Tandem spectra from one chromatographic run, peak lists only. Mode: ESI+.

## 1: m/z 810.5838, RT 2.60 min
- > 50 %: 419.3302
- ≤ 15 %: 216.9216; 226.9533; 226.9655; 362.9299; 379.3337; 415.2980; 419.3557; 437.3208; 807.5753

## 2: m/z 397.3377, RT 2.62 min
- > 50 %: 379.3369
- 15–50 %: 217.1592; 253.1959; 255.2103; 271.2060; 313.2542; 337.2888; 363.3074; 380.3392
- ≤ 15 %: 309.2570

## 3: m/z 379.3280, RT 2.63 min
- > 50 %: 253.1964; 377.3207
- 15–50 %: 199.1492; 213.1640; 239.1800; 255.2074; 295.2418; 295.2462; 309.2568
- ≤ 15 %: 201.1661

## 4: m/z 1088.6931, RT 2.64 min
- > 50 %: 666.6402; 667.6444
- 15–50 %: 926.6711
- ≤ 15 %: 282.2778; 666.7252; 667.6988; 668.6465; 669.6488; 927.6689; 928.6707

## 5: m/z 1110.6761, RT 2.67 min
- > 50 %: 445.0710
- 15–50 %: 283.0200; 948.6529
- ≤ 15 %: 226.9515; 445.1265; 446.0758; 447.0780; 688.6230; 949.6583; 950.6578

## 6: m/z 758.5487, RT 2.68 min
- > 50 %: 226.9523
- 15–50 %: 200.9569; 216.9174; 284.9495; 288.9296; 294.9303; 586.8265; 687.7847; 706.6401; 755.8795

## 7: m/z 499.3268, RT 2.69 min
- > 50 %: 226.9512
- 15–50 %: 283.1773; 362.8650; 449.3145; 467.3109; 497.2704
- ≤ 15 %: 322.9587; 331.9108; 387.2063; 430.8401

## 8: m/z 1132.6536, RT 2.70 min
- > 50 %: 226.9505; 226.9615; 242.9279; 285.8990; 1106.2740; 1132.6372
- 15–50 %: 413.7595; 695.2608; 751.7886; 1084.2950

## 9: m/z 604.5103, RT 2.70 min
- > 50 %: 226.9528; 398.8959; 536.8497
- 15–50 %: 304.9607; 306.2798; 461.8871; 466.8872; 467.9137; 538.8601; 588.5189

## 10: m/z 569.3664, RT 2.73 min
- > 50 %: 226.9491; 288.9193; 362.9245
- 15–50 %: 336.9371; 350.9063; 356.9303; 371.2208; 372.2336; 376.9187; 444.9185

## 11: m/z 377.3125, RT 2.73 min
- > 50 %: 195.1185; 231.1217; 250.9236; 253.1910; 258.9423; 262.0531; 281.1630; 295.9354; 304.8778; 326.9788

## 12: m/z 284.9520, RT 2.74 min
- > 50 %: 203.0125; 203.9187; 211.1005; 215.9117; 222.0732; 230.9938; 242.9519; 259.0362; 283.1687; 283.2331

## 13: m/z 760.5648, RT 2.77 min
- > 50 %: 226.9539; 758.5684; 758.5896
- 15–50 %: 198.9576; 288.9264; 424.9013
- ≤ 15 %: 257.0057; 334.9392; 623.8666; 758.5242

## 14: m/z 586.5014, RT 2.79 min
- > 50 %: 306.2795
- 15–50 %: 324.2952
- ≤ 15 %: 226.9514; 288.9215; 306.3162; 306.3478; 307.2854; 324.3198; 325.2962; 371.2291

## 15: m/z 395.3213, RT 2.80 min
- > 50 %: 195.1226
- ≤ 15 %: 196.1321; 209.1333; 262.9385; 268.1696; 273.1815; 328.8758; 328.9400; 375.3040; 377.3282

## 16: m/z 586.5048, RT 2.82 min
- > 50 %: 306.2766
- 15–50 %: 307.2797; 324.2881
- ≤ 15 %: 226.9527; 275.8989; 306.3117; 306.3161; 324.3190; 371.2245; 371.2375

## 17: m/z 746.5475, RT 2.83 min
- > 50 %: 631.5661; 632.5674
- ≤ 15 %: 226.9513; 369.3311; 449.3036; 466.2989; 603.5430; 631.6131; 633.5546; 633.5779

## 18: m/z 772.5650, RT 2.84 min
- > 50 %: 226.9533; 461.2043
- 15–50 %: 226.9403; 256.9681; 288.9228; 305.9252; 329.2346; 430.9150; 493.2696; 606.8353

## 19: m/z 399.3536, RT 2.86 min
- > 50 %: 201.1638; 262.9263; 381.3528; 382.3530
- 15–50 %: 199.1451; 201.1600; 202.1677; 303.9228; 311.2762; 331.9209

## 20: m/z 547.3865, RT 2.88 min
- > 50 %: 305.1389
- ≤ 15 %: 211.0257; 226.9508; 305.1711; 306.1405; 323.1444; 324.1500; 326.2645; 346.9706; 386.8800

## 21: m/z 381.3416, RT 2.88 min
- > 50 %: 195.1227; 226.8872; 226.8976; 244.9944; 333.0448
- 15–50 %: 214.9827; 243.2168; 258.1746; 297.2787; 338.3447

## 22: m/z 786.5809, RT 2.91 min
- > 50 %: 226.9519; 783.5739; 784.5673
- 15–50 %: 317.0761; 439.2272; 461.2026; 504.2393; 508.2730; 524.3603; 768.6234

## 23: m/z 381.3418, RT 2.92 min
- > 50 %: 195.1209; 333.0482; 333.0768; 337.9751; 379.3365
- 15–50 %: 220.8751; 241.1942; 246.9403; 254.8950; 295.9631

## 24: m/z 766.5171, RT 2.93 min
- > 50 %: 603.5325; 625.5141; 626.5268
- 15–50 %: 226.9524; 263.2303; 288.9197; 356.9048; 461.2616; 604.5428; 724.4942

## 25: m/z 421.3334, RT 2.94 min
- > 50 %: 216.9295; 221.1411; 239.1479; 288.9176; 289.1764; 302.0112; 306.9608; 354.9682; 365.9449
- 15–50 %: 218.9159

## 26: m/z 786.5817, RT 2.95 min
- > 50 %: 226.9488; 506.3618; 524.3577; 524.3808

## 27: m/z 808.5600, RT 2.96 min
- > 50 %: 603.5347; 625.5178; 626.5153
- 15–50 %: 226.9507; 604.5411; 749.5026
- ≤ 15 %: 603.6005; 605.5447; 626.5414; 750.5262

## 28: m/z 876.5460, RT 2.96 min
- > 50 %: 625.5179; 808.5889
- 15–50 %: 226.9487; 603.5359; 626.5197; 749.5181; 809.5895
- ≤ 15 %: 749.5668; 750.5192; 810.5864

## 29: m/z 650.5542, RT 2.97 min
- > 50 %: 226.9516; 650.5629
- 15–50 %: 309.2788; 336.9312; 446.8089; 476.8755; 513.8890; 534.8564; 589.2645; 601.7175

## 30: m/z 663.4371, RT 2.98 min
- > 50 %: 439.2044; 495.2649
- 15–50 %: 312.9840; 392.9476; 404.9003; 439.2350; 466.8543; 551.3267; 607.3853; 608.3922

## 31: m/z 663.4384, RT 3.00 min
- > 50 %: 495.2629
- 15–50 %: 226.9518; 383.1386; 439.2039; 439.2429; 440.2079; 460.8704; 495.2901; 496.2641
- ≤ 15 %: 327.0715

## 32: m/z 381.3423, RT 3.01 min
- > 50 %: 195.1241; 208.8815; 333.0428; 333.0551; 379.3337
- 15–50 %: 195.1508; 196.1317; 197.8877; 246.9469; 286.9283

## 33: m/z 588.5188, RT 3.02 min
- > 50 %: 226.9543; 270.9489; 288.9243
- 15–50 %: 244.9487; 246.9385; 256.9598; 288.9630; 294.9509; 382.9103; 509.7865

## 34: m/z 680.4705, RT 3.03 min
- > 50 %: 495.2660; 663.4539
- 15–50 %: 439.2027; 496.2700; 551.3301; 664.4650
- ≤ 15 %: 383.1413; 440.2082; 552.3325; 607.3869

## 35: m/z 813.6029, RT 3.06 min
- > 50 %: 226.9521
- 15–50 %: 200.9499; 228.9562; 242.9207; 256.9597; 284.9612; 294.9395; 605.5352; 810.5558; 811.6268

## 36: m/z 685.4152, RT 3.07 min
- > 50 %: 226.9527
- 15–50 %: 288.9181; 329.2427; 616.2182
- ≤ 15 %: 262.9112; 384.9353; 528.8185; 532.8828; 565.9398; 604.7704

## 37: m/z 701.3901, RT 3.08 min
- > 50 %: 226.9511
- 15–50 %: 226.9678; 287.9136; 362.9289; 388.9221; 430.9121; 490.8604; 498.8914; 520.9684; 607.8160

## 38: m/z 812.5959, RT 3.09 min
- > 50 %: 226.9514; 809.5981
- 15–50 %: 198.9569; 200.9556; 256.9650; 288.9247; 809.5712; 810.5903
- ≤ 15 %: 242.9270; 550.3709

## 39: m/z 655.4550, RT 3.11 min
- > 50 %: 226.9511
- 15–50 %: 198.9456; 207.0301; 214.9208; 243.9348; 385.0650; 430.9085; 430.9449; 476.8786; 636.8486

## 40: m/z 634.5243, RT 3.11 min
- > 50 %: 337.2742; 599.5037
- 15–50 %: 338.2780; 600.5089; 617.5139; 618.5165
- ≤ 15 %: 263.2353; 335.2528; 339.2810; 601.5111

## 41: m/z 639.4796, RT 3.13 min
- > 50 %: 339.2851; 601.5177
- 15–50 %: 226.9529; 226.9656; 294.9385; 337.2722; 338.2846; 466.8289; 602.5204; 619.5213

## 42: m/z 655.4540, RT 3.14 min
- > 50 %: 226.9541; 288.9160; 331.9328; 466.8205; 517.8723; 598.7679
- 15–50 %: 208.8793; 412.8520; 568.4188; 595.7233

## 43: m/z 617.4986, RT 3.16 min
- > 50 %: 226.9529; 288.9234; 600.5073
- 15–50 %: 195.1423; 267.9315; 326.8902; 416.8827; 417.2417; 434.2174; 446.7894

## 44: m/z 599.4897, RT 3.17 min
- > 50 %: 226.9530
- 15–50 %: 262.9147; 284.9589; 327.2501; 452.8716; 452.9242; 561.4749; 561.5011; 562.4854; 562.5112

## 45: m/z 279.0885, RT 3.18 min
- > 50 %: 201.0440; 219.0553
- 15–50 %: 199.9271; 202.9961; 205.0138; 209.0883; 219.0735; 238.0486
- ≤ 15 %: 201.0151; 232.0932

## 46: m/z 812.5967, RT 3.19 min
- > 50 %: 226.9520
- 15–50 %: 642.7026; 810.5837
- ≤ 15 %: 227.9544; 242.9277; 294.9415; 317.8652; 571.1417; 698.7443; 809.5756

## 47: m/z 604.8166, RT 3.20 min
- > 50 %: 220.9335; 226.9541; 602.4791
- 15–50 %: 284.9605; 288.9217; 318.7901; 426.8322; 534.8520; 601.4782; 602.4570

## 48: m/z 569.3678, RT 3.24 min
- > 50 %: 226.9506
- 15–50 %: 232.9022; 266.2865; 284.2918; 298.9899; 330.8408; 362.9257; 371.2299; 431.8830; 550.5634

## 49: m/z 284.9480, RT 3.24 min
- > 50 %: 201.9190; 203.9361; 208.0931; 208.1218; 210.9381; 242.9495; 243.1118; 251.1806; 251.1927; 283.1480

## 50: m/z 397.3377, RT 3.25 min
- > 50 %: 262.9062; 262.9194
- 15–50 %: 213.0118; 226.9515; 253.1994; 255.2107; 329.2347; 331.9189; 331.9359; 379.4057

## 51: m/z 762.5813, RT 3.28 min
- > 50 %: 226.9519
- 15–50 %: 200.9560; 226.9374; 226.9710; 288.9199; 599.5056; 645.5767; 646.5815
- ≤ 15 %: 467.0432; 618.5569

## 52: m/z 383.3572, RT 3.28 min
- > 50 %: 333.0510
- 15–50 %: 203.0556; 203.1783; 214.9867; 239.1398; 301.2869; 327.3040; 334.0474; 335.0417; 338.3573

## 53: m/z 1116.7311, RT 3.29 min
- > 50 %: 694.6719; 695.6776
- 15–50 %: 954.7081
- ≤ 15 %: 226.9515; 328.3225; 694.7255; 694.7861; 695.7388; 696.6777; 955.7095

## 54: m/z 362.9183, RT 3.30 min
- > 50 %: 226.9514; 294.8768
- 15–50 %: 226.8848; 257.1474; 260.9366; 302.9003; 320.9804; 329.1525; 331.2297; 337.8914

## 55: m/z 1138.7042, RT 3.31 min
- > 50 %: 445.0699
- 15–50 %: 283.0214; 446.0769; 716.6577; 976.6918; 977.6943
- ≤ 15 %: 226.9514; 226.9639; 284.0169; 717.6664

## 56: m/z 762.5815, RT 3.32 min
- > 50 %: 226.9524
- 15–50 %: 216.9270; 288.9113; 492.3442; 493.3495; 510.3571; 599.5053; 645.5919; 760.5839
- ≤ 15 %: 627.8528

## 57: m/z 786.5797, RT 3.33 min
- > 50 %: 784.5823
- 15–50 %: 226.9508; 579.5306; 579.5450; 601.5181
- ≤ 15 %: 200.9539; 580.5482; 602.5229; 725.4944; 725.5161

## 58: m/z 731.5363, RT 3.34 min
- > 50 %: 433.3097; 713.5409; 714.5506
- 15–50 %: 226.9521; 412.2931; 467.0603
- ≤ 15 %: 288.2112; 319.2245; 365.2824; 715.5522

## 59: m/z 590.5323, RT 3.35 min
- > 50 %: 226.9529
- 15–50 %: 207.1155; 216.9206; 256.9660; 288.9177; 308.2871; 396.8712; 467.0523; 467.0633; 474.8795

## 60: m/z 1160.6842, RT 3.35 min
- > 50 %: 226.9520
- 15–50 %: 242.9295; 294.9447; 734.6901; 785.5801; 785.6094; 1114.1112
- ≤ 15 %: 256.9614; 281.9412; 509.8499

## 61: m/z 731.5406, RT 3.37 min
- > 50 %: 713.5515; 714.5505
- 15–50 %: 226.9515; 411.2832; 433.3120; 434.3136
- ≤ 15 %: 412.2953; 413.3054; 449.3031; 715.5620

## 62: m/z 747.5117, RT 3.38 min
- > 50 %: 226.9506
- 15–50 %: 216.9216; 476.8364; 476.8911; 631.5585; 745.5365
- ≤ 15 %: 198.9577; 288.9277; 381.7955; 659.9207

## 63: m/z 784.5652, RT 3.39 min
- > 50 %: 579.5344; 782.5694
- 15–50 %: 226.9520; 580.5351; 601.5186; 782.6152
- ≤ 15 %: 455.2528; 602.5213; 725.4954; 726.5217

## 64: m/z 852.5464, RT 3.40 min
- > 50 %: 226.9552; 601.5114; 725.5150; 784.5862; 852.5569
- 15–50 %: 198.9555; 226.9722; 242.9281; 288.9164; 785.5905

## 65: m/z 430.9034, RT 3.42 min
- > 50 %: 226.9521
- 15–50 %: 429.3752
- ≤ 15 %: 225.0543; 226.9879; 227.9606; 270.9542; 294.8779; 331.9216; 332.9193; 344.9019

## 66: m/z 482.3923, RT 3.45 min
- > 50 %: 283.1770
- 15–50 %: 226.9499; 278.8922
- ≤ 15 %: 222.1415; 239.1563; 260.9688; 300.8904; 364.2133; 401.2569; 416.8672

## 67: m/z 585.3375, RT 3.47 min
- > 50 %: 220.9284; 226.9543; 268.9597; 478.4254
- 15–50 %: 288.9328; 304.9011; 362.9260; 372.9248; 430.9004; 488.8676

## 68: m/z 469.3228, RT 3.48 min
- > 50 %: 283.1772; 469.3264
- 15–50 %: 226.9591; 331.1259
- ≤ 15 %: 200.9545; 240.1303; 336.7976; 355.0720; 410.8035; 462.9233

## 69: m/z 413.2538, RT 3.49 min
- > 50 %: 226.9505; 300.9198; 301.1407; 317.9483
- 15–50 %: 226.9647; 278.9022; 278.9164; 288.9239; 371.9490; 397.3384

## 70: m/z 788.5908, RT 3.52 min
- > 50 %: 226.9517; 786.6054
- ≤ 15 %: 198.9564; 284.9579; 288.9250; 416.8600; 660.8934; 668.7709; 786.6668; 786.6773

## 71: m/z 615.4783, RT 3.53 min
- > 50 %: 226.9503
- 15–50 %: 198.9507; 216.9205; 218.9226; 286.9290; 338.2798; 415.2522; 424.8954; 498.8956; 502.8990

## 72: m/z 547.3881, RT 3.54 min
- > 50 %: 305.1392
- 15–50 %: 226.9532; 306.1411; 323.1476
- ≤ 15 %: 277.8979; 288.9205; 346.1606; 471.7848; 472.7983; 479.2354

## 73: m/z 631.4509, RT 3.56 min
- > 50 %: 220.9334; 226.9508; 288.9260; 332.9095; 362.9322; 411.8497; 492.8926; 530.8316; 584.7867
- 15–50 %: 496.8442

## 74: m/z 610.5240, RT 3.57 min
- > 50 %: 313.2752; 337.2733; 575.5038; 576.5040
- 15–50 %: 314.2760
- ≤ 15 %: 226.9514; 263.2371; 338.2743; 575.5409; 577.5040

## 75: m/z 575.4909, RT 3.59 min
- > 50 %: 198.9535; 226.9469; 226.9552; 318.7860; 362.9425; 489.8059; 529.8259
- 15–50 %: 304.8937; 350.8129; 427.8807

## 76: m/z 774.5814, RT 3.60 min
- > 50 %: 659.5957
- 15–50 %: 660.6021
- ≤ 15 %: 226.9497; 263.2382; 337.2711; 397.3653; 659.6543; 660.6510; 661.5995; 661.6171

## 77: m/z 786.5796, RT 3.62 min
- > 50 %: 226.9523; 784.5856
- 15–50 %: 226.9699; 227.9583; 242.9221; 549.8865; 556.7999; 783.5681; 783.5826; 784.5496

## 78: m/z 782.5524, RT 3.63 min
- > 50 %: 226.9500; 779.5513; 780.5602; 780.5676; 782.5487
- 15–50 %: 216.9238; 500.3108; 660.6019; 660.6227; 779.5767

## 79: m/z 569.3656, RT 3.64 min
- > 50 %: 226.9505
- 15–50 %: 244.9138; 267.9232; 316.8669; 362.9020; 362.9274; 371.2299; 430.8350; 436.8628; 454.9348

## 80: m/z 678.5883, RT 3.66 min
- > 50 %: 678.5980
- 15–50 %: 226.9507; 495.2552
- ≤ 15 %: 288.9185; 362.9351; 440.8722; 479.2414; 636.8367; 661.6052; 663.4675

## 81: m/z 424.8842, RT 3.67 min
- > 50 %: 239.1488
- 15–50 %: 204.9239; 218.9158; 220.9321; 220.9513; 239.1727; 272.9425; 288.9083; 288.9381; 331.9215

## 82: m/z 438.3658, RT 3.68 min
- > 50 %: 239.1485
- 15–50 %: 239.1692; 288.9144
- ≤ 15 %: 226.9495; 232.9277; 240.1564; 300.8933; 300.9055; 304.9131; 304.9777

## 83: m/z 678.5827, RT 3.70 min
- > 50 %: 226.9537; 495.2724; 663.4559
- 15–50 %: 200.9544; 256.9632; 262.9238; 404.9109; 439.2200; 663.4820; 664.4570

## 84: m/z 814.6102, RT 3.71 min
- > 50 %: 226.9510
- 15–50 %: 439.2213; 678.5984; 679.6016
- ≤ 15 %: 216.9211; 336.9279; 493.2611; 557.9853; 678.6562; 679.6559

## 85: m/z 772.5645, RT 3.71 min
- > 50 %: 631.5661
- 15–50 %: 226.9510; 632.5709
- ≤ 15 %: 263.2362; 338.3459; 369.3336; 631.6130; 633.5704; 659.5983; 660.6037

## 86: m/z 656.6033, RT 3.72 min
- > 50 %: 264.2721; 282.2792; 638.6077
- 15–50 %: 226.9489; 300.2890; 639.6122
- ≤ 15 %: 265.2471; 265.2733; 300.3017; 620.6042

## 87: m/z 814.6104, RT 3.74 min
- > 50 %: 226.9541; 678.6121; 679.5973
- 15–50 %: 242.9228; 552.4013; 631.5625
- ≤ 15 %: 198.9510; 495.8824; 631.6053; 688.8054

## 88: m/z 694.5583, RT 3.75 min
- > 50 %: 226.9518
- 15–50 %: 200.9595; 303.9349; 330.8209; 424.9052; 530.8569; 579.8521
- ≤ 15 %: 268.9019; 558.8296; 567.8937

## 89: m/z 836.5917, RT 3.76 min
- > 50 %: 226.9521; 631.5565; 653.5432
- 15–50 %: 632.5806; 654.5457; 678.6152; 777.5203; 777.5412; 778.5496; 778.5681

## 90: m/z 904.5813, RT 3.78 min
- > 50 %: 226.9507; 653.5444; 777.5396; 836.6171
- 15–50 %: 631.5566; 654.5466; 778.5330; 836.6099; 837.6280; 904.5743

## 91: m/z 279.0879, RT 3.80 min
- > 50 %: 201.0438
- 15–50 %: 196.0021; 201.0602; 202.0488; 203.0008; 216.9475; 219.0573
- ≤ 15 %: 205.0156; 219.1945; 263.1768

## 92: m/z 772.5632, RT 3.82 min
- > 50 %: 226.9512; 631.5749
- 15–50 %: 216.9296; 242.9399; 268.9596; 304.9044; 632.5662; 633.5729; 659.6024; 660.6127

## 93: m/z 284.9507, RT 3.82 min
- > 50 %: 200.0483; 222.9980; 226.8918; 226.9655; 226.9886; 229.1061; 243.9527; 244.9028; 251.1782; 283.2691

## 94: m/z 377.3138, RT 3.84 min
- > 50 %: 195.1219; 250.0852; 251.1776; 377.3173
- 15–50 %: 253.1948; 253.2226; 253.9369; 267.9013; 290.9100; 306.8422

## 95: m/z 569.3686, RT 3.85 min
- > 50 %: 226.9537
- 15–50 %: 220.9370; 226.9684; 288.9257; 294.9358; 362.9348; 367.9983; 371.2383
- ≤ 15 %: 242.9249; 376.9165

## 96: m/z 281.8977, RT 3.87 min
- > 50 %: 280.0970
- 15–50 %: 202.0517; 219.0582; 220.0611; 241.0040; 250.1823; 279.0983
- ≤ 15 %: 208.0931; 223.1123; 246.1549

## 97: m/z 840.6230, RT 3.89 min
- > 50 %: 226.9523
- 15–50 %: 837.6267; 840.6157
- ≤ 15 %: 284.9499; 362.9291; 498.9110; 627.8408; 654.5345; 837.6063; 838.6285

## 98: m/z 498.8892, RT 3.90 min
- > 50 %: 226.9506
- ≤ 15 %: 224.8764; 242.9256; 270.9693; 342.8862; 362.9203; 362.9376; 393.7539; 430.8451; 496.5713

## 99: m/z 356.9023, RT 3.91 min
- > 50 %: 220.9368; 220.9487; 288.9206
- 15–50 %: 222.9408; 223.0094; 228.9069; 237.9553; 241.9913; 331.9579; 339.2800

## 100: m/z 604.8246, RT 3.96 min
- > 50 %: 226.9502
- 15–50 %: 225.0479; 423.8954; 449.8946; 479.8572; 489.7967; 489.8073; 536.8397
- ≤ 15 %: 398.8950; 402.8960

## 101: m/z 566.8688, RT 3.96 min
- > 50 %: 226.9522
- 15–50 %: 226.9696; 294.9412; 362.8866; 362.9256; 371.2226; 430.9089
- ≤ 15 %: 282.2766; 362.9083; 370.9106

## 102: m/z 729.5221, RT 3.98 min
- > 50 %: 226.9528
- 15–50 %: 242.9260; 267.9286; 288.9249; 362.9290; 394.3689; 414.3658; 498.8799; 657.7796; 727.5311

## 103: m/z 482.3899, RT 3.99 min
- > 50 %: 283.1729
- 15–50 %: 226.9540; 278.9012; 280.8978; 284.1764; 346.8864; 358.8949; 362.9226; 384.9366
- ≤ 15 %: 279.9450

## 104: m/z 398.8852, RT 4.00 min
- > 50 %: 194.9365; 262.9218
- 15–50 %: 204.9057; 241.2132; 262.9500; 278.9572; 289.8979; 301.9074; 328.9886; 331.9164

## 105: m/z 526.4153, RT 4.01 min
- > 50 %: 327.1988
- 15–50 %: 198.9564; 226.9543; 256.9609; 288.9206; 326.9316; 327.2164; 432.9269; 451.8618
- ≤ 15 %: 473.3096

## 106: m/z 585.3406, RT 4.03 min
- > 50 %: 226.9510
- 15–50 %: 198.9484; 254.9997; 286.9369; 551.5000
- ≤ 15 %: 200.0584; 306.8561; 314.2787; 346.9393; 354.9133

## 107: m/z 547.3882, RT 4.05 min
- > 50 %: 305.1408
- 15–50 %: 323.1443
- ≤ 15 %: 211.0227; 226.9552; 305.1704; 306.1353; 324.1563; 346.1698; 453.7811; 471.7870

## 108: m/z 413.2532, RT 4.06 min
- > 50 %: 204.9013; 284.9591; 287.8658; 321.8943; 321.9093; 331.9245; 344.9599; 346.8603; 361.9417; 395.3727

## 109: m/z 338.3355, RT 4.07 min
- > 50 %: 303.3072
- 15–50 %: 204.9648; 226.8918; 232.9568; 250.1263; 268.1168; 269.9648; 282.9471; 290.9883; 334.2572

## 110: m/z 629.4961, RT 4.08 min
- > 50 %: 220.9442; 226.9495; 226.9592; 288.9226; 424.8867; 569.3891
- 15–50 %: 216.9362; 284.9647; 294.9270; 570.3911

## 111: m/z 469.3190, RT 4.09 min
- > 50 %: 283.1729; 469.3229
- 15–50 %: 208.8825; 226.9521; 239.1491; 262.9247; 268.9078; 286.9409; 302.2133; 353.8984

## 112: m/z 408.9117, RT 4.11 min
- > 50 %: 195.1220
- 15–50 %: 272.9454
- ≤ 15 %: 195.1599; 226.9552; 238.2576; 250.1880; 252.9233; 285.8513; 311.2750; 407.1681

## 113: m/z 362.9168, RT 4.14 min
- > 50 %: 226.9538
- 15–50 %: 207.9032; 225.0503; 225.9167; 228.9694; 248.8867; 254.9698; 282.1443; 316.8716; 317.8997

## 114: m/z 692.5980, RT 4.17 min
- > 50 %: 226.9515
- 15–50 %: 198.9554; 216.9297; 284.9763; 350.8931; 420.8972; 558.9114
- ≤ 15 %: 256.9633; 382.9228; 469.3332

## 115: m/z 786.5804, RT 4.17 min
- > 50 %: 226.9532; 645.5877
- 15–50 %: 646.5909
- ≤ 15 %: 216.9210; 226.9870; 242.9209; 263.2377; 430.9082; 783.6058; 784.5522

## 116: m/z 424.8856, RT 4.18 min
- > 50 %: 239.1504; 288.9205
- 15–50 %: 220.9356; 245.1211; 246.9384; 331.9205; 357.1531
- ≤ 15 %: 218.1668; 246.1176; 262.9136

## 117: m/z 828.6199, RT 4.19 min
- > 50 %: 226.9515
- 15–50 %: 198.9546; 242.9225; 267.9227; 284.9629; 430.9234
- ≤ 15 %: 362.9191; 465.2267; 476.8997; 692.6241

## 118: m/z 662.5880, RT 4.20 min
- > 50 %: 226.9520
- 15–50 %: 200.9500; 242.9256; 262.9248; 334.9333; 362.9233; 414.9359; 439.1986; 495.2661; 636.8693
